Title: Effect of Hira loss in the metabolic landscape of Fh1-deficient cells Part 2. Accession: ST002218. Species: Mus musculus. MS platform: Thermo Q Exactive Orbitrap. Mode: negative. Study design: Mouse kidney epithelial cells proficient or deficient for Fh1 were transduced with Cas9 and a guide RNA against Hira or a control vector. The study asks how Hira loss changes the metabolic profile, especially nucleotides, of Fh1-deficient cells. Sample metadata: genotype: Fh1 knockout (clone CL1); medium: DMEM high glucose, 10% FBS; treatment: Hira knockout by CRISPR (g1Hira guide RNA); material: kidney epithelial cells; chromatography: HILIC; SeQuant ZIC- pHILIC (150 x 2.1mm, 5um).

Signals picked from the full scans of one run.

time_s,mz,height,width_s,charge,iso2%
641,217.048,1.6e5,8,-,-
641,259.057,1.6e5,7,-,-
641,215.093,1.3e5,20,-,-
641,71.014,1.1e5,15,-,-
642,556.139,6.7e5,9,1,-
642,91.040,3.4e5,32,-,-
642,73.794,3.4e5,9,-,-
642,139.007,3.2e5,10,-,-
642,333.060,3.2e5,9,-,-
642,164.035,2.6e5,23,-,-
642,404.189,1.9e5,22,-,-
642,434.136,1.8e5,11,-,-
642,211.001,1.7e5,10,-,-
642,187.061,1.6e5,24,-,-
642,264.109,1.6e5,9,-,-
642,278.001,1.6e5,6,-,-
642,327.077,1.6e5,7,-,-
642,227.093,1.3e5,19,-,-
642,285.113,1.3e5,5,-,-
642,246.017,1.1e5,9,-,-
642,199.098,1.1e5,20,-,-
643,284.099,6.9e5,7,-,-
643,593.145,5.4e5,7,-,-
643,188.093,4.6e5,10,-,-
643,238.109,3.5e5,28,-,-
643,321.131,3.3e5,11,-,-
643,286.115,2.6e5,7,-,-
643,446.152,2.4e5,7,-,-
643,173.045,2.2e5,30,-,-
643,241.145,2.2e5,21,-,-
643,318.077,2.2e5,9,-,-
643,152.002,2.1e5,15,-,-
643,172.993,1.5e5,13,-,-
643,216.088,1.5e5,19,-,-
643,359.122,1.5e5,7,-,-
643,189.041,1.4e5,17,-,-
643,226.109,1.3e5,10,-,-
643,243.088,1.2e5,17,-,-
643,229.072,1.2e5,5,-,-
644,653.141,1.2e6,9,1,-
